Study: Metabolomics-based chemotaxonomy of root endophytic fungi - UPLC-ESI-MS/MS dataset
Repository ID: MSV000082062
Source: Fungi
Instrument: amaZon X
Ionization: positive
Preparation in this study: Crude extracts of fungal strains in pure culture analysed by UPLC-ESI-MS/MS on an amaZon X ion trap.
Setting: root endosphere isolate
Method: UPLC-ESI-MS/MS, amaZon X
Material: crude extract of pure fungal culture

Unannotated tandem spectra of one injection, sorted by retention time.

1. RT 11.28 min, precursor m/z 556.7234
539.333[100] 540.273[27] 371.227[14] 257.176[6] 301.190[5] 283.187[4] 451.329[4] 538.195[3] 495.317[3] 265.069[3] 177.056[3] 220.988[3] 372.218[2]

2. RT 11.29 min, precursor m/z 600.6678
583.314[100] 415.222[21] 584.293[16] 301.133[7] 582.206[5] 265.178[5] 581.298[4] 257.231[4] 327.170[4] 582.518[3] 177.006[3] 309.196[3] 416.200[3] 495.392[3] 539.182[3] 220.963[3] 564.012[2] 495.162[2]

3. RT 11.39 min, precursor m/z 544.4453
526.244[100] 442.230[40] 527.222[36] 443.214[10] 332.151[9] 528.253[5] 304.105[4] 404.135[4] 460.235[3] 529.245[3] 508.191[3] 420.219[3] 333.169[2] 418.236[2]

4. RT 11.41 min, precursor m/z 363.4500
195.104[100] 133.053[44] 257.065[39] 269.310[28] 268.253[27] 177.162[25] 291.959[23] 319.231[20] 315.866[13] 260.238[12] 171.959[11] 344.244[11] 361.336[11] 305.284[11] 318.303[10] 250.897[10] 336.991[9] 215.209[8]

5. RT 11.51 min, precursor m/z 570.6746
553.328[100] 371.210[64] 554.335[28] 372.206[10] 449.346[7] 271.140[5] 552.362[4] 177.063[4] 555.336[4] 283.120[3] 327.234[3] 221.120[3] 315.227[3] 265.075[3] 465.347[2] 309.182[2] 509.419[2]

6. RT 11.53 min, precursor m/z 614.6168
597.353[100] 415.211[83] 598.289[21] 416.203[14] 315.192[9] 271.124[6] 221.072[5] 553.397[5] 327.132[4] 177.103[4] 371.169[4] 265.066[3] 509.265[3] 283.206[3] 316.167[2]

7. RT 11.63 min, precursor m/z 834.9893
817.490[100] 818.435[38] 635.257[11] 265.109[8] 353.166[7] 315.189[6] 465.238[5] 773.431[5] 441.210[5] 311.191[4] 729.128[4] 309.136[4] 271.137[4] 635.008[4] 397.152[3] 267.190[3] 591.146[3] 529.352[3]

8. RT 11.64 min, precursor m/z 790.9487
773.457[100] 774.400[30] 591.247[18] 315.253[9] 353.125[6] 441.253[6] 271.091[6] 309.164[6] 729.396[6] 397.180[5] 685.249[5] 592.199[4] 503.297[3] 641.360[3] 265.154[3] 311.185[3] 465.375[3] 772.735[3]

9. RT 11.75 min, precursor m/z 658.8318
641.357[100] 459.227[20] 642.352[16] 271.152[8] 553.357[8] 315.113[4] 597.357[4] 640.746[4] 221.098[4] 460.186[3] 415.305[3] 598.363[3] 643.386[3] 316.240[2] 352.935[2] 265.057[2]

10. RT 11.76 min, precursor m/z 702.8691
685.378[100] 503.244[27] 686.399[26] 315.116[7] 353.083[7] 553.295[6] 684.910[5] 314.935[5] 354.126[5] 271.150[4] 667.310[4] 597.350[4] 642.363[4] 684.531[4] 641.424[4] 465.428[3] 459.301[3] 309.230[3]

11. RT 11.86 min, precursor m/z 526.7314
509.339[100] 510.338[27] 327.172[12] 315.205[6] 328.163[4] 511.361[3]

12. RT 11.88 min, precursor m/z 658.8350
641.362[100] 642.413[35] 459.232[35] 553.276[12] 309.117[10] 271.267[9] 315.125[8] 377.282[7] 642.099[7] 441.231[6] 598.432[6] 265.155[6] 415.267[5] 218.898[5] 640.863[5] 460.258[5] 421.356[5] 264.841[5]

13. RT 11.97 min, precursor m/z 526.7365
509.319[100] 510.279[24] 327.198[16] 315.187[5] 460.271[3] 511.317[3] 328.201[2] 272.256[2] 221.109[2]

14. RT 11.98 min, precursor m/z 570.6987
553.386[100] 554.314[26] 371.194[26] 315.186[4] 372.189[4] 271.166[4] 177.105[3] 465.326[3] 327.163[3] 221.118[2] 373.201[2] 555.261[2] 552.653[2]

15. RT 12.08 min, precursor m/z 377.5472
171.131[100] 159.127[92] 157.122[65] 195.116[54] 253.147[50] 197.097[38] 293.180[30] 251.155[24] 185.142[15] 307.242[15] 211.139[15] 183.133[14] 237.163[13] 155.147[12] 142.127[12] 209.181[11] 199.101[11] 254.168[10]

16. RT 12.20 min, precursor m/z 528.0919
509.308[100] 511.235[81] 510.288[42] 327.183[37] 512.232[31] 335.217[8] 495.237[6] 281.172[6] 328.207[5] 323.211[5] 513.218[4] 458.259[4] 271.201[4] 467.263[4] 377.279[3] 239.177[3] 483.272[3] 405.235[3]

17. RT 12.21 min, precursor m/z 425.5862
407.259[100] 408.284[27] 231.105[11] 409.223[9] 189.056[7] 397.244[7] 379.267[6] 283.162[6] 389.303[5] 213.153[4] 337.122[4] 327.251[4] 229.130[3] 309.171[3] 295.158[3] 311.124[3] 173.181[3] 325.230[3]

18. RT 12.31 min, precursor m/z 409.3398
269.163[100] 211.153[78] 391.234[67] 270.173[24] 212.168[23] 251.156[19] 392.272[15] 195.112[14] 285.229[14] 351.256[11] 213.073[9] 267.152[9] 253.136[9] 321.193[7] 311.223[6] 284.171[6] 265.130[6] 252.085[6]

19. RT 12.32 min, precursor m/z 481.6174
355.223[100] 465.306[35] 356.199[22] 283.159[12] 466.212[5] 464.266[5] 421.129[4] 357.253[4] 284.177[3] 462.967[2]

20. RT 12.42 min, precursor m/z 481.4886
355.209[100] 356.211[19] 465.315[16] 283.159[6] 463.212[5] 464.348[2] 357.176[2]

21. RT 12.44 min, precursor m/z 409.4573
391.222[100] 285.149[59] 269.154[41] 351.238[36] 267.134[22] 211.143[21] 283.164[20] 225.145[12] 339.211[12] 321.188[11] 381.251[11] 227.108[10] 189.145[10] 213.184[10] 265.108[9] 390.298[9] 173.152[9] 241.188[8]

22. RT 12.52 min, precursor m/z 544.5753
476.207[100] 526.236[86] 527.252[42] 295.234[32] 477.236[29] 508.225[26] 509.217[25] 281.211[20] 393.258[16] 420.283[12] 375.275[11] 499.235[10] 392.252[10] 323.143[9] 481.260[9] 491.243[9] 510.280[9] 480.217[8]

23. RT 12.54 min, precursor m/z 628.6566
611.337[100] 415.219[42] 609.334[41] 612.345[33] 610.326[24] 285.150[15] 523.421[11] 592.315[10] 583.335[10] 591.245[9] 619.268[8] 283.274[7] 177.048[7] 596.226[7] 483.171[7] 465.260[6] 585.393[6] 311.164[6]

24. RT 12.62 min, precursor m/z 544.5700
526.228[100] 476.191[77] 527.220[40] 477.211[24] 509.275[23] 508.294[23] 295.220[19] 283.316[16] 375.196[14] 323.251[13] 533.778[12] 498.259[10] 516.255[9] 393.284[8] 525.416[8] 499.241[7] 458.305[6] 392.319[6]

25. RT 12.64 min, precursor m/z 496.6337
479.342[100] 480.302[30] 283.136[18] 285.220[5] 384.199[3] 478.369[3] 437.272[3] 381.298[3] 284.141[3] 451.372[2]

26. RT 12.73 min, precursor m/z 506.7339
497.829[100] 498.293[48] 392.717[12] 384.093[8] 498.798[7] 384.697[7] 393.188[4] 489.298[3] 384.253[3] 393.706[3] 385.165[2]

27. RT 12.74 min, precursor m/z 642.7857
625.355[100] 415.194[19] 626.420[16] 221.166[4] 581.388[4] 309.106[4] 265.137[3] 416.219[3] 624.187[3] 449.372[3] 353.187[3] 299.139[3] 371.115[2] 343.082[2] 177.061[2] 211.056[2] 343.427[2] 327.213[2]

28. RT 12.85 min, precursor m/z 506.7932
497.793[100] 498.271[31] 392.704[11] 384.187[10] 498.818[8] 489.287[7] 490.423[6] 393.738[5] 497.299[5] 496.776[5] 377.277[4] 487.326[4] 393.232[4] 392.316[3] 453.736[3] 488.408[3] 460.146[2] 177.051[2]

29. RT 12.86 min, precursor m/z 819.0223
801.475[100] 802.406[32] 591.268[16] 343.230[15] 299.190[11] 802.045[8] 757.547[5] 592.278[5] 309.118[4] 800.726[4] 397.194[4] 353.168[4] 713.417[3] 265.155[3] 441.146[3] 344.266[3] 485.216[3] 547.283[2]

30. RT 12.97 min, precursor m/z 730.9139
713.428[100] 714.477[24] 503.292[16] 343.143[7] 299.177[7] 415.188[7] 309.150[7] 625.280[6] 504.259[6] 353.198[6] 669.289[5] 343.306[4] 267.175[4] 265.083[4] 712.224[4] 712.657[3] 342.859[3] 715.562[3]

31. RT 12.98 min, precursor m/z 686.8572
669.417[100] 459.226[24] 670.373[23] 343.264[10] 299.288[7] 309.162[6] 265.092[5] 625.341[5] 581.352[5] 460.255[3] 371.196[3] 221.162[3] 344.247[2] 671.358[2] 327.234[2] 353.108[2]

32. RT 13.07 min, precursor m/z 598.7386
581.355[100] 371.216[19] 582.347[18] 299.176[4] 372.185[3] 177.100[3] 343.308[3] 493.339[3] 298.884[3] 343.024[3] 265.120[2]

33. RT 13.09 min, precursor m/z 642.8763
625.397[100] 415.268[28] 626.347[21] 416.223[11] 309.110[7] 626.100[5] 221.071[5] 299.143[5] 327.165[4] 264.996[4] 624.742[4] 624.315[3] 377.241[3] 223.084[3] 343.102[3] 627.312[2] 494.363[2] 627.635[2]

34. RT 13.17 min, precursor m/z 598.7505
581.351[100] 371.221[20] 582.388[18] 537.383[4] 177.056[4] 493.341[3] 343.298[3] 299.059[3] 372.170[3] 283.160[2] 583.360[2] 221.193[2]

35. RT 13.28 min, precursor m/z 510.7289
493.346[100] 494.316[34] 283.211[10] 495.293[5] 429.325[2]

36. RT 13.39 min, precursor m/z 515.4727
395.319[100] 435.313[43] 469.342[35] 396.346[25] 470.273[14] 505.313[13] 436.318[13] 505.796[11] 497.249[10] 481.327[10] 347.259[10] 411.246[9] 504.761[8] 496.436[6] 471.399[6] 497.022[6] 283.317[6] 507.201[6]

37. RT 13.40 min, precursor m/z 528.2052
323.229[100] 510.262[79] 283.280[46] 281.220[33] 270.334[32] 420.186[31] 511.266[28] 418.170[26] 324.245[25] 509.347[22] 305.202[20] 295.230[18] 392.157[18] 472.169[16] 460.246[15] 297.259[14] 444.196[14] 517.762[13]

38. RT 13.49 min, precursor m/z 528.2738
509.354[100] 327.169[89] 510.269[74] 270.287[63] 283.258[56] 511.276[44] 517.799[35] 328.161[26] 323.290[26] 281.226[25] 284.265[15] 418.262[14] 512.259[13] 518.251[12] 271.324[12] 508.341[12] 518.875[11] 392.155[10]

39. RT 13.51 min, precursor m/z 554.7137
537.366[100] 538.338[39] 327.150[20] 473.315[12] 371.182[8] 539.374[8] 536.933[6] 536.434[6] 535.427[5] 474.308[5] 343.227[5] 475.280[3] 299.004[3] 177.070[3] 283.238[3] 311.258[3] 507.171[3] 519.339[3]

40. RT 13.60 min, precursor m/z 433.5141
415.309[100] 414.272[96] 288.084[35] 286.768[9]

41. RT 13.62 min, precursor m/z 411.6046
353.271[100] 354.255[50] 269.187[27] 393.300[26] 341.278[14] 229.144[9] 287.196[8] 323.207[7] 173.064[7] 285.093[7] 191.114[6] 270.172[6] 251.202[6] 213.113[5] 271.213[5] 241.137[5] 283.196[4] 355.258[4]

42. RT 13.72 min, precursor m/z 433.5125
415.192[100] 414.386[38] 416.194[22] 414.951[22] 368.241[15] 313.250[14] 333.260[11] 312.307[10] 195.144[10] 233.277[9] 412.053[9] 277.258[9] 209.178[9] 289.116[7] 418.051[7] 279.168[7] 391.354[7] 206.834[7]

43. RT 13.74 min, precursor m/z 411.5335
353.272[100] 393.278[29] 269.178[28] 241.109[15] 283.090[13] 354.275[12] 341.220[11] 392.256[11] 229.159[10] 191.122[10] 287.133[9] 284.129[8] 190.001[8] 285.170[7] 375.255[6] 173.114[6] 271.095[6] 267.163[6]

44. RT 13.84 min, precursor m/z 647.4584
527.348[100] 528.348[31] 567.357[10] 529.373[8] 441.248[7] 483.418[5] 592.295[4] 568.373[3] 543.414[3] 591.420[3] 239.021[2] 613.290[2] 629.391[2] 583.381[2] 559.206[2]

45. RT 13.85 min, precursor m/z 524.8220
507.377[100] 508.356[34] 509.312[33] 327.166[28] 270.268[14] 479.329[11] 283.148[8] 478.388[7] 506.397[7] 285.187[6] 313.295[6] 221.078[6] 483.237[5] 481.307[4] 469.373[3] 505.193[3] 177.084[3] 271.271[3]

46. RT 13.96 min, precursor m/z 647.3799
527.355[100] 528.352[31] 567.392[11] 441.334[10] 591.359[6] 442.232[5] 529.415[5] 385.171[4] 628.387[4] 611.370[4] 389.223[3] 645.497[3] 629.424[3] 483.376[3] 543.308[3] 568.355[2] 423.114[2] 239.043[2]

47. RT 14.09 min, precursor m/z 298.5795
252.779[100] 219.084[62] 281.096[59] 199.085[53] 132.928[53] 171.147[47] 253.185[32] 236.209[25] 220.959[24] 280.209[23] 111.103[23] 115.022[20] 250.875[15] 239.084[9] 178.891[6] 225.048[6] 128.016[6] 212.205[5]

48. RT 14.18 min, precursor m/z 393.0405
149.039[100] 268.162[79] 279.065[46] 269.146[31] 377.309[26] 167.090[24] 281.137[22] 267.118[21] 309.204[18] 375.319[18] 335.240[17] 260.841[14] 251.046[10] 323.212[9] 150.049[9] 324.319[8] 260.167[8] 270.240[8]

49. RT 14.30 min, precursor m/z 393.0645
149.030[100] 268.159[52] 279.063[49] 375.323[34] 251.031[24] 167.075[22] 267.172[21] 269.210[20] 195.083[16] 281.171[13] 335.261[12] 309.157[8] 150.059[8] 112.935[7] 279.993[7] 265.122[6] 151.159[5] 227.111[5]

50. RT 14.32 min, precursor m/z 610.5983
355.043[100] 356.006[30] 268.961[12] 284.987[12] 357.026[11] 285.946[3] 269.993[3] 270.954[3] 414.979[3] 370.977[2]

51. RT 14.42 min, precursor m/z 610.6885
355.030[100] 356.031[29] 268.942[11] 284.975[10] 356.996[9] 414.958[4] 270.953[3] 371.000[2] 269.931[2]

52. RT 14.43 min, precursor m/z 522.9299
270.310[100] 299.318[25] 507.321[15] 504.213[13] 296.246[11] 505.217[10] 433.178[10] 443.286[9] 479.393[8] 311.354[7] 478.264[7] 419.205[7] 175.102[7] 283.221[6] 506.415[5] 300.333[5] 313.244[5] 512.795[5]

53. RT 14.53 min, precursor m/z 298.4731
123.110[100] 281.019[98] 109.023[94] 113.116[88] 175.007[84] 279.142[79] 280.034[65] 282.220[65] 234.053[58] 185.178[54] 241.162[50] 239.121[49] 194.804[45] 158.147[43] 278.932[41] 157.089[40] 237.178[39] 245.178[38]

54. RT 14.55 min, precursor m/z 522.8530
298.342[100] 507.388[57] 505.374[45] 504.256[31] 296.269[24] 299.332[17] 503.340[15] 465.398[15] 506.296[13] 283.051[11] 486.364[11] 269.289[10] 506.021[9] 433.177[8] 297.364[8] 477.199[8] 311.374[6] 475.324[6]

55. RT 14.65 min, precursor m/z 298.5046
279.191[100] 278.272[51] 276.897[43] 197.148[35] 133.167[33] 269.134[32] 256.755[29] 241.147[28] 113.014[27] 255.304[25] 252.829[24] 283.991[22] 281.190[21] 214.960[16] 281.335[16] 160.147[13] 240.241[11] 100.072[9]

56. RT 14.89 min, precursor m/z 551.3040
535.371[100] 298.362[92] 299.368[24] 533.326[9] 505.355[9] 534.528[6] 283.137[6] 536.364[4] 532.385[3] 296.330[3] 289.083[3] 465.321[3] 322.240[3] 503.354[3] 477.340[3] 507.362[3] 541.225[2] 227.143[2]

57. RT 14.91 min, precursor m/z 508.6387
491.386[100] 492.376[26] 493.302[14] 283.155[5] 490.472[5] 239.059[2]

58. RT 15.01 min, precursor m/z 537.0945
255.132[100] 519.286[76] 518.370[59] 401.297[42] 520.268[33] 475.323[30] 517.333[28] 491.182[23] 503.288[21] 521.361[20] 491.412[18] 309.256[18] 519.443[17] 493.212[17] 393.264[16] 477.420[15] 213.147[15] 281.210[14]

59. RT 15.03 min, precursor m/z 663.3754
551.282[100] 607.334[81] 283.249[55] 552.278[40] 495.221[36] 608.355[34] 489.330[15] 496.263[14] 543.346[10] 651.120[9] 284.213[7] 647.379[7] 255.233[6] 405.227[6] 645.705[5] 661.388[5] 651.579[5] 277.053[5]

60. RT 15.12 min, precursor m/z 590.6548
573.279[100] 323.307[97] 324.309[32] 574.354[16] 572.490[11] 233.059[6] 573.784[5] 575.047[4] 572.069[3] 381.170[2]
